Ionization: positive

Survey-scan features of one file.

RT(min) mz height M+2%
1.42 431.973 1.2e2 -
1.42 244.996 7.7e1 -
1.43 150.059 4.1e2 -
1.43 461.979 1.7e2 -
1.43 104.055 9.3e1 -
1.44 133.035 1.9e2 -
1.44 462.984 1.3e2 -
1.47 664.123 7.3e1 -
1.49 125.026 1.2e2 -
1.49 449.974 9.9e1 -
1.49 405.989 6.8e1 -
1.50 169.014 3.7e2 -
1.50 227.021 1.3e2 -
1.51 113.026 1.4e2 -
1.51 143.037 1.2e2 -
1.51 141.021 9.3e1 -
1.53 437.977 4.6e2 -
1.53 175.029 7.8e1 -
1.54 393.986 4.8e2 -
1.54 438.983 2.9e2 -
1.54 157.016 1.4e2 -
1.54 440.986 1.3e2 -
1.55 129.019 3.8e2 -
1.55 139.004 3.5e2 -
1.55 230.994 2.6e2 -
1.55 111.011 1.3e2 -
1.55 215.019 1.1e2 -
1.55 147.032 9.9e1 -
1.55 175.027 9.3e1 -
1.58 229.160 2.4e2 -
1.59 337.093 4.7e2 -
1.59 229.157 2.4e2 -
1.59 673.183 1.9e2 21
1.62 544.140 7.2e1 -
1.66 130.051 1.3e2 -
1.67 256.132 8.0e1 -
1.67 346.130 6.5e1 -
1.73 141.962 6.4e1 -
1.77 170.083 7.0e1 -
1.78 182.083 1.0e2 -
1.79 166.063 1.7e2 -
1.79 182.088 1.3e2 -
1.79 124.053 1.3e2 -
1.79 121.067 9.8e1 -
1.80 643.169 3.3e3 12
1.80 696.085 2.2e2 -
1.80 556.141 1.5e2 -
1.80 313.574 9.5e1 -
1.81 322.591 4.6e2 -
1.81 514.129 3.6e2 -
1.81 130.053 2.5e2 -
1.81 538.132 1.5e2 17
1.82 322.083 1.0e3 -
1.82 330.063 2.0e2 -
1.82 639.179 8.8e1 -
1.82 190.074 7.6e1 -
1.84 332.136 6.2e2 -
1.85 113.037 2.7e2 -
1.89 613.157 2.8e3 -
1.89 307.078 1.0e3 -
1.89 136.075 5.3e2 -
1.89 484.118 4.5e2 -
1.89 307.586 3.6e2 -
1.89 355.077 2.3e2 -
1.89 123.046 2.3e2 -
1.89 147.046 2.1e2 -
1.89 666.071 2.0e2 -
1.89 183.088 1.9e2 -
1.89 166.063 1.3e2 -
1.89 538.130 1.3e2 -
1.89 298.570 1.2e2 -
1.89 409.088 7.0e1 -
1.89 524.197 7.0e1 -
1.89 346.061 1.9e2 -
1.89 269.163 1.2e2 -
1.89 119.051 1.1e2 -
1.90 408.003 2.8e2 -
1.90 101.024 2.8e2 -
1.90 328.152 8.2e1 -
1.92 241.160 8.8e1 -
1.95 169.015 1.3e2 -
1.96 348.073 6.3e2 -
1.97 462.258 8.3e1 -
2.00 136.063 4.1e2 -
2.00 121.067 8.0e1 -
2.00 241.158 6.8e1 -
2.04 516.230 6.3e1 -
2.06 152.058 2.3e2 -
2.06 284.102 1.6e2 -
2.06 133.107 7.9e1 -
2.09 141.964 7.7e1 -
2.12 346.117 3.1e2 -
2.16 422.112 6.6e1 -
2.18 229.157 2.6e2 -
2.20 261.149 1.5e2 -
2.21 568.140 1.8e2 -
2.21 481.110 1.0e2 -
2.27 351.113 8.9e1 -
2.29 160.077 8.6e1 -
2.31 538.132 2.3e2 -
